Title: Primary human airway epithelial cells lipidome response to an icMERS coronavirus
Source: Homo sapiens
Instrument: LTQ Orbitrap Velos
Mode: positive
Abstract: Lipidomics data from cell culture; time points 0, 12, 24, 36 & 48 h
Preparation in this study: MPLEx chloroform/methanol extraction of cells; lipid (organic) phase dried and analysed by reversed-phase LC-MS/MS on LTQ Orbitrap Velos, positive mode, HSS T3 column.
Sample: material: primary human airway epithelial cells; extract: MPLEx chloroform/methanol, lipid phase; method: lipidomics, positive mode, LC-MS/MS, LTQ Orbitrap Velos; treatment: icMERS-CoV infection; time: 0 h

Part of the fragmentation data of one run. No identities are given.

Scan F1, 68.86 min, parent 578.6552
#m/e | Relative intensity
95.086 | 100
97.101 | 49
109.101 | 66
121.101 | 33
123.117 | 34
135.117 | 38
294.315 | 53
324.362 | 59
560.612 | 81

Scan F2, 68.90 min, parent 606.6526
#m/e | Relative intensity
284.342 | 75
300.319 | 3
312.376 | 6
326.383 | 3
340.409 | 100
341.187 | 4
588.725 | 6
589.687 | 3

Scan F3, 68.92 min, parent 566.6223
#m/e | Relative intensity
267.266 | 9
281.296 | 11
282.337 | 28
296.309 | 13
298.318 | 4
299.327 | 6
300.357 | 100
309.360 | 13
310.348 | 22
328.369 | 5
356.406 | 5
536.746 | 11
547.707 | 7
548.706 | 78
549.646 | 14

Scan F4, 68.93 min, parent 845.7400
#m/e | Relative intensity
95.086 | 7
97.101 | 3
109.101 | 5
121.101 | 4
123.117 | 3
125.000 | 3
135.117 | 4
149.132 | 2
184.073 | 100
185.077 | 9
186.077 | 2
237.221 | 4
238.225 | 2
311.258 | 3
546.459 | 3
547.471 | 6
548.475 | 12
573.487 | 7
574.491 | 17
576.504 | 3

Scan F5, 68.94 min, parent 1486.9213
#m/e | Relative intensity
333.089 | 21
554.174 | 20
575.755 | 26
603.884 | 55
833.024 | 23
857.819 | 23
867.681 | 55
869.635 | 22
877.660 | 29
884.598 | 21
885.725 | 100
887.975 | 51
901.419 | 32
913.768 | 23
916.681 | 21
926.972 | 42
1004.699 | 23
1012.222 | 19
1149.880 | 20
1219.957 | 23
1221.897 | 21
1339.447 | 26
1341.408 | 23
1425.481 | 19
1431.064 | 25
1451.734 | 21
1469.669 | 90
1470.604 | 23

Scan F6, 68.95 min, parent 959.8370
#m/e | Relative intensity
356.155 | 8
591.604 | 6
604.413 | 7
618.757 | 6
619.644 | 6
632.694 | 6
634.616 | 8
646.832 | 7
660.668 | 6
676.792 | 8
677.735 | 8
703.677 | 6
704.776 | 6
818.860 | 8
829.331 | 5
872.926 | 6
874.805 | 8
883.045 | 6
896.957 | 7
898.968 | 7
899.916 | 25
915.836 | 7
916.883 | 8
924.142 | 11
924.968 | 16
941.002 | 44
941.995 | 100
942.989 | 43

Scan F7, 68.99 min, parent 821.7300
#m/e | Relative intensity
519.511 | 5
520.508 | 18
521.531 | 38
522.534 | 45
523.535 | 39
524.548 | 26
547.548 | 17
548.556 | 60
549.542 | 100
550.562 | 89
551.559 | 9
552.568 | 6
564.562 | 12
565.621 | 25
569.527 | 16
574.618 | 7
575.575 | 19
576.580 | 37
577.596 | 40
578.557 | 42
603.586 | 12
604.601 | 20
605.643 | 10
606.629 | 10
765.659 | 5
786.824 | 11
803.889 | 17
804.808 | 82

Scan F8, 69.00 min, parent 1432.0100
#m/e | Relative intensity
731.847 | 33
750.788 | 17
768.724 | 12
801.823 | 21
827.772 | 28
828.735 | 23
829.929 | 20
846.018 | 12
847.766 | 11
854.850 | 14
855.673 | 19
857.694 | 21
868.585 | 12
871.608 | 18
1029.939 | 20
1068.893 | 13
1079.468 | 11
1094.158 | 23
1112.303 | 18
1137.888 | 11
1159.313 | 12
1160.373 | 13
1197.373 | 13
1220.434 | 21
1277.231 | 13
1291.208 | 34
1372.517 | 17
1414.409 | 100

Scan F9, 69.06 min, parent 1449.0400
#m/e | Relative intensity
573.706 | 15
575.613 | 17
603.668 | 18
613.563 | 19
658.723 | 16
724.947 | 15
746.696 | 13
821.710 | 35
843.086 | 15
845.649 | 26
848.516 | 65
849.578 | 45
850.722 | 30
862.673 | 27
874.679 | 33
875.627 | 100
876.560 | 17
896.947 | 20
897.996 | 16
899.774 | 14
901.627 | 13
1106.292 | 15
1110.644 | 13
1139.025 | 12
1302.486 | 24
1423.268 | 14
1430.721 | 12
1431.349 | 32

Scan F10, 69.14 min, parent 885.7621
#m/e | Relative intensity
125.000 | 3
184.073 | 100
185.077 | 6

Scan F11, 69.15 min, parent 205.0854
#m/e | Relative intensity
117.092 | 8
135.100 | 15
145.054 | 3
149.144 | 100
159.133 | 2
163.175 | 3
164.055 | 25
177.181 | 13
178.140 | 4
187.130 | 66
188.169 | 44

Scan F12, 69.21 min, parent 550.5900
#m/e | Relative intensity
95.085 | 1
97.101 | 2
109.101 | 1
111.117 | 1
282.315 | 3
294.315 | 2
296.331 | 2
298.310 | 2
300.326 | 13
532.582 | 2
550.586 | 100

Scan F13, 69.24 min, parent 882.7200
#m/e | Relative intensity
197.050 | 7
559.570 | 20
561.619 | 23
571.689 | 5
573.648 | 47
575.708 | 7
576.916 | 5
583.733 | 8
585.608 | 14
587.675 | 17
597.558 | 7
599.667 | 5
600.651 | 20
601.654 | 10
611.565 | 12
612.982 | 4
613.679 | 11
625.708 | 5
626.659 | 6
627.710 | 4
628.806 | 20
822.984 | 4
823.630 | 4
824.728 | 4
847.859 | 11
852.787 | 4
865.020 | 32
865.849 | 100

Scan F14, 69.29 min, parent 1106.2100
#m/e | Relative intensity
296.329 | 2
297.334 | 2
552.606 | 52
553.610 | 100
554.613 | 50

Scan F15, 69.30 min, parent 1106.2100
#m/e | Relative intensity
552.701 | 50
553.686 | 100
554.659 | 52
555.362 | 3

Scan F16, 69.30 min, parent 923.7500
#m/e | Relative intensity
370.438 | 2
552.707 | 60
553.710 | 100
554.737 | 26
598.816 | 2
599.714 | 4
601.670 | 6
622.673 | 2
624.987 | 3
625.686 | 4
626.744 | 2
639.684 | 2
641.712 | 6
652.765 | 3
860.913 | 2
863.895 | 3
865.135 | 4
865.866 | 32
866.609 | 2
888.099 | 3
889.007 | 5
905.226 | 7
906.006 | 9
906.971 | 20

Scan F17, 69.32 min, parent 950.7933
#m/e | Relative intensity
465.470 | 10
491.470 | 13
492.794 | 8
493.453 | 67
509.512 | 28
519.548 | 9
521.566 | 28
537.475 | 25
552.690 | 100
553.704 | 74
601.719 | 10
603.602 | 52
619.596 | 40
667.736 | 13
668.716 | 7
669.578 | 9
679.662 | 8
693.616 | 9
763.846 | 19
773.836 | 15
774.806 | 24
791.845 | 32
792.861 | 9
802.869 | 14
916.979 | 12
932.315 | 8
933.006 | 28
933.936 | 17

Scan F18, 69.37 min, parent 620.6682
#m/e | Relative intensity
312.385 | 80
590.762 | 22
602.691 | 100
603.740 | 61

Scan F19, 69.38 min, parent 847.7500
#m/e | Relative intensity
522.551 | 5
523.628 | 8
524.541 | 5
546.543 | 13
547.554 | 28
548.530 | 39
549.556 | 24
550.548 | 23
551.542 | 10
552.548 | 6
573.564 | 8
574.581 | 21
575.593 | 44
576.592 | 88
577.588 | 100
578.593 | 96
590.639 | 8
591.608 | 12
601.670 | 4
602.611 | 9
603.596 | 9
604.628 | 14
605.637 | 9
606.702 | 9
662.707 | 7
812.923 | 16
830.109 | 12
830.830 | 83

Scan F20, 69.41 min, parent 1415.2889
#m/e | Relative intensity
566.617 | 25
602.839 | 23
618.096 | 24
631.597 | 26
804.653 | 31
805.871 | 26
807.255 | 20
810.768 | 45
811.647 | 36
812.718 | 33
814.888 | 29
827.827 | 55
838.928 | 25
851.747 | 56
863.922 | 27
942.238 | 26
967.797 | 22
1049.058 | 23
1102.831 | 36
1197.234 | 22
1300.799 | 24
1303.227 | 24
1308.100 | 21
1379.413 | 41
1386.440 | 19
1387.774 | 32
1397.412 | 100
1398.289 | 44

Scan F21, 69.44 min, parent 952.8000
#m/e | Relative intensity
493.496 | 9
494.567 | 12
510.472 | 14
522.567 | 10
553.785 | 17
554.720 | 14
555.693 | 8
603.680 | 8
604.676 | 12
605.689 | 15
621.621 | 15
641.679 | 8
648.789 | 15
669.571 | 39
671.638 | 8
695.815 | 11
775.678 | 8
793.786 | 14
845.594 | 47
875.660 | 29
876.613 | 9
893.945 | 9
905.799 | 26
916.936 | 11
917.788 | 10
934.217 | 29
935.114 | 100
936.033 | 40

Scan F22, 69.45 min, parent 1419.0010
#m/e | Relative intensity
603.737 | 32
671.720 | 15
776.305 | 21
783.189 | 16
787.723 | 29
813.836 | 57
814.488 | 66
815.635 | 31
828.756 | 29
832.579 | 25
840.624 | 21
842.676 | 19
844.776 | 19
853.699 | 17
868.705 | 16
941.966 | 20
1015.795 | 18
1023.083 | 20
1040.783 | 27
1062.970 | 25
1112.147 | 20
1330.184 | 23
1344.484 | 21
1347.444 | 29
1364.157 | 31
1383.573 | 25
1401.231 | 100
1402.062 | 16

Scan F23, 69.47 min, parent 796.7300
#m/e | Relative intensity
184.045 | 2
495.512 | 26
496.531 | 63
497.532 | 62
521.561 | 12
522.550 | 38
523.555 | 48
524.560 | 22
525.554 | 26
549.585 | 21
550.594 | 78
551.592 | 100
552.536 | 3
577.616 | 6
578.602 | 25
579.598 | 39
655.656 | 5
778.811 | 5
779.799 | 28

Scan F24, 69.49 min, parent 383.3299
#m/e | Relative intensity
109.146 | 5
135.177 | 4
157.138 | 13
159.099 | 3
163.143 | 7
171.136 | 3
175.218 | 4
189.176 | 3
203.209 | 4
213.179 | 6
214.989 | 4
239.163 | 7
243.258 | 4
247.236 | 8
253.183 | 8
257.257 | 7
271.222 | 3
281.315 | 3
289.287 | 6
303.370 | 4
323.263 | 5
325.237 | 4
327.142 | 9
328.184 | 3
337.160 | 4
341.338 | 4
365.399 | 100
366.413 | 8

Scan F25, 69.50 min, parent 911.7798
#m/e | Relative intensity
577.629 | 7
603.680 | 5
605.748 | 7
611.745 | 5
612.611 | 9
614.779 | 5
625.905 | 5
627.534 | 6
628.629 | 10
629.594 | 31
630.755 | 6
631.737 | 6
818.725 | 8
826.897 | 18
832.662 | 11
848.625 | 16
849.677 | 5
850.864 | 5
851.849 | 26
852.977 | 9
853.975 | 14
864.730 | 18
875.990 | 5
876.902 | 6
878.831 | 4
892.989 | 18
893.949 | 100
894.849 | 53

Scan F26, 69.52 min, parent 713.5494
#m/e | Relative intensity
197.064 | 71
237.204 | 5
414.469 | 7
427.495 | 8
440.440 | 7
468.453 | 5
495.508 | 6
503.430 | 10
517.609 | 16
529.507 | 9
563.642 | 5
567.699 | 13
568.893 | 8
580.766 | 12
581.758 | 42
582.786 | 13
592.718 | 10
593.706 | 9
603.535 | 10
617.601 | 6
631.502 | 13
655.738 | 15
657.706 | 8
677.768 | 6
681.672 | 20
694.942 | 28
695.824 | 100
696.794 | 13

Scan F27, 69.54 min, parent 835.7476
#m/e | Relative intensity
497.538 | 19
525.620 | 31
535.532 | 38
536.526 | 46
537.642 | 34
538.585 | 28
548.483 | 18
549.539 | 25
550.602 | 28
562.660 | 34
563.529 | 50
564.608 | 45
565.676 | 15
575.656 | 17
576.595 | 23
577.666 | 18
578.562 | 27
580.593 | 16
591.689 | 14
592.545 | 21
776.565 | 99
777.679 | 15
779.745 | 100
800.890 | 17
803.809 | 14
817.148 | 25
817.953 | 60
818.879 | 91

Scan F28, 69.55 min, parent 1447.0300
#m/e | Relative intensity
487.791 | 34
686.611 | 31
825.758 | 32
831.951 | 39
834.622 | 73
841.967 | 45
849.830 | 23
856.858 | 43
858.629 | 36
859.751 | 35
861.766 | 39
871.605 | 86
872.790 | 100
980.909 | 23
1051.081 | 56
1077.707 | 40
1125.031 | 46
1196.034 | 24
1241.211 | 33
1314.669 | 33
1354.297 | 40
1385.722 | 35
1387.853 | 40
1403.585 | 27
1426.669 | 44
1428.437 | 66
1429.312 | 41
1430.351 | 49

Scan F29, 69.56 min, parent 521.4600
#m/e | Relative intensity
109.044 | 16
111.122 | 4
121.092 | 12
123.099 | 15
135.076 | 20
137.165 | 10
149.059 | 11
151.175 | 7
153.187 | 4
165.132 | 9
183.157 | 41
193.200 | 5
209.242 | 7
211.155 | 52
219.229 | 24
237.258 | 75
239.221 | 6
247.230 | 20
257.202 | 10
264.296 | 26
265.264 | 100
283.248 | 4
285.243 | 44
293.276 | 11
313.299 | 11
321.291 | 13
503.565 | 39
504.522 | 6

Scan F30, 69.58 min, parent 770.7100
#m/e | Relative intensity
184.069 | 4
468.488 | 4
469.463 | 3
495.587 | 24
496.552 | 72
497.538 | 73
523.607 | 24
524.575 | 78
525.569 | 100
551.631 | 6
552.630 | 24
553.624 | 37
581.705 | 2
629.666 | 30
752.835 | 5

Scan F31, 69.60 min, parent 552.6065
#m/e | Relative intensity
296.339 | 63
297.304 | 12
300.336 | 5
534.683 | 100
535.682 | 47

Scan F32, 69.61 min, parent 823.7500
#m/e | Relative intensity
521.529 | 15
522.573 | 54
523.552 | 100
524.559 | 78
525.456 | 5
526.601 | 2
547.564 | 3
548.587 | 12
549.584 | 33
550.597 | 68
551.580 | 91
552.569 | 74
553.502 | 2
567.545 | 3
569.585 | 4
571.557 | 5
575.567 | 5
576.609 | 26
577.599 | 53
578.590 | 51
579.614 | 9
580.595 | 10
604.629 | 8
605.632 | 21
606.621 | 29
767.824 | 3
788.952 | 3
806.773 | 64

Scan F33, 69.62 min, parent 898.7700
#m/e | Relative intensity
551.608 | 3
573.598 | 8
574.600 | 17
575.598 | 28
576.582 | 15
577.584 | 16
598.577 | 6
599.586 | 15
600.593 | 13
601.587 | 21
602.606 | 12
603.608 | 17
625.594 | 2
626.596 | 7
627.595 | 13
628.591 | 4
629.701 | 7
863.827 | 10
881.104 | 13
881.851 | 100
882.538 | 4

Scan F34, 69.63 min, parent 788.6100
#m/e | Relative intensity
184.014 | 100
184.988 | 6
506.655 | 3
603.599 | 21
769.853 | 6
770.827 | 9

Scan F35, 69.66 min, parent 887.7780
#m/e | Relative intensity
184.070 | 7
563.568 | 4
587.570 | 6
588.584 | 10
589.649 | 10
590.703 | 12
600.896 | 6
603.632 | 8
604.713 | 9
605.585 | 7
613.658 | 4
615.690 | 5
616.703 | 9
630.823 | 6
631.706 | 6
633.647 | 8
635.608 | 5
702.729 | 6
704.734 | 4
746.794 | 6
827.612 | 16
845.017 | 7
845.879 | 5
852.047 | 6
852.924 | 13
869.194 | 11
869.961 | 64
870.863 | 100

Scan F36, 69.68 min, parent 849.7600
#m/e | Relative intensity
547.577 | 10
548.618 | 35
549.608 | 66
550.612 | 54
551.579 | 8
552.614 | 5
567.549 | 5
569.597 | 4
575.663 | 16
576.663 | 54
577.638 | 100
578.633 | 86
579.604 | 2
593.530 | 5
595.587 | 6
597.656 | 12
602.630 | 2
603.672 | 7
604.672 | 9
605.673 | 11
606.661 | 8
814.895 | 4
832.094 | 5
832.885 | 52

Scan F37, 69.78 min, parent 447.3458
#m/e | Relative intensity
85.084 | 19
99.083 | 14
141.077 | 59
148.944 | 4
289.092 | 100
307.140 | 29
429.326 | 3

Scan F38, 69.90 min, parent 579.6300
#m/e | Relative intensity
560.783 | 26
561.801 | 14
562.815 | 100

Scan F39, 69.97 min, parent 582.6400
#m/e | Relative intensity
563.872 | 100
564.881 | 7

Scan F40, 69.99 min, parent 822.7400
#m/e | Relative intensity
496.498 | 3
497.525 | 2
520.528 | 4
521.562 | 18
522.542 | 34
523.552 | 52
524.543 | 27
525.556 | 25
547.534 | 10
548.587 | 34
549.568 | 72
550.585 | 82
551.589 | 100
552.626 | 15
553.611 | 17
566.642 | 7
575.604 | 5
576.598 | 18
577.608 | 49
578.605 | 60
579.609 | 86
580.742 | 2
605.695 | 5
606.650 | 4
607.698 | 5
805.134 | 6
805.867 | 23

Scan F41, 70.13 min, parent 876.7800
#m/e | Relative intensity
549.597 | 6
550.584 | 6
551.664 | 10
569.619 | 6
571.563 | 12
573.655 | 7
574.633 | 7
575.600 | 30
576.602 | 48
577.695 | 78
578.622 | 33
579.588 | 27
595.586 | 91
597.675 | 60
601.612 | 8
602.608 | 11
603.657 | 38
604.618 | 30
605.635 | 40
606.635 | 34
607.598 | 25
621.656 | 15
623.617 | 41
625.619 | 40
649.742 | 10
841.862 | 15
858.943 | 15
859.855 | 100

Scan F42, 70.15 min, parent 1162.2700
#m/e | Relative intensity
580.639 | 49
581.641 | 100
582.646 | 48

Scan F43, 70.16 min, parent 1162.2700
#m/e | Relative intensity
580.779 | 52
581.755 | 100
582.739 | 54
583.490 | 2

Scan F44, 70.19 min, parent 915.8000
#m/e | Relative intensity
576.633 | 16
591.597 | 15
603.631 | 17
611.601 | 19
612.691 | 17
615.637 | 12
616.687 | 21
618.613 | 17
623.595 | 15
631.668 | 13
632.682 | 18
633.650 | 63
634.625 | 25
635.726 | 36
647.695 | 24
659.028 | 12
659.764 | 17
660.913 | 13
663.686 | 14
855.798 | 37
858.025 | 19
869.874 | 13
880.047 | 27
880.926 | 31
896.971 | 48
898.009 | 100
898.866 | 100
899.796 | 15

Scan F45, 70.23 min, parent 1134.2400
#m/e | Relative intensity
104.046 | 3
236.060 | 3
239.793 | 3
243.039 | 2
268.299 | 5
296.330 | 28
297.335 | 24
324.361 | 5
325.364 | 6
329.361 | 3
352.397 | 4
353.399 | 3
499.518 | 3
518.619 | 2
535.605 | 6
536.603 | 4
546.369 | 16
547.373 | 13
552.607 | 55
553.610 | 98
554.614 | 48
563.632 | 5
580.639 | 47
581.641 | 100
582.645 | 54
632.623 | 3
825.462 | 3
864.084 | 3

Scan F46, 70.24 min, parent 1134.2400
#m/e | Relative intensity
546.450 | 13
547.420 | 9
552.706 | 47
553.707 | 86
554.714 | 44
580.729 | 44
581.748 | 100
582.748 | 54

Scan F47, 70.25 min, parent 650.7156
#m/e | Relative intensity
139.108 | 4
153.138 | 3
169.122 | 2
295.321 | 13
300.368 | 5
313.338 | 2
323.395 | 17
328.398 | 4
341.383 | 4
367.428 | 4
368.424 | 6
370.438 | 23
632.658 | 25
633.745 | 100
634.399 | 3

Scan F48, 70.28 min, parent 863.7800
#m/e | Relative intensity
339.340 | 15
507.559 | 15
525.585 | 34
543.606 | 15
551.628 | 12
553.618 | 19
561.559 | 14
562.594 | 43
563.584 | 81
564.598 | 80
565.578 | 41
566.577 | 26
575.546 | 13
576.602 | 33
577.607 | 60
578.698 | 56
589.593 | 24
590.632 | 37
591.610 | 63
592.606 | 53
603.598 | 17
604.639 | 28
605.652 | 20
606.725 | 22
828.828 | 12
845.249 | 10
845.966 | 32
846.917 | 100

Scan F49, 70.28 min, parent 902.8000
#m/e | Relative intensity
575.579 | 9
576.543 | 12
577.586 | 25
578.596 | 31
579.590 | 20
595.525 | 9
597.542 | 43
599.590 | 6
601.614 | 14
602.636 | 25
603.578 | 71
604.574 | 20
605.620 | 20
606.615 | 11
607.682 | 7
620.933 | 6
621.577 | 63
623.569 | 26
625.576 | 15
629.603 | 8
630.616 | 8
631.654 | 10
647.646 | 5
649.584 | 30
651.646 | 5
867.865 | 12
884.847 | 15
885.869 | 100

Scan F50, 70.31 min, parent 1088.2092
#m/e | Relative intensity
512.457 | 30
527.355 | 18
575.715 | 14
606.709 | 12
668.976 | 12
701.791 | 15
748.783 | 13
805.904 | 17
806.544 | 15
817.916 | 16
863.812 | 12
897.891 | 14
941.874 | 14
944.832 | 23
955.907 | 14
956.742 | 12
958.389 | 12
1002.359 | 13
1011.084 | 17
1028.028 | 26
1028.953 | 34
1030.992 | 14
1052.136 | 28
1053.480 | 18
1058.017 | 38
1059.164 | 32
1070.172 | 77
1071.167 | 100

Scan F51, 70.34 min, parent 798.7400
#m/e | Relative intensity
495.544 | 2
496.546 | 4
497.559 | 4
523.616 | 25
524.601 | 85
525.566 | 100
526.489 | 3
551.626 | 15
552.628 | 52
553.610 | 69
580.671 | 2
581.680 | 4
657.780 | 3
780.868 | 3
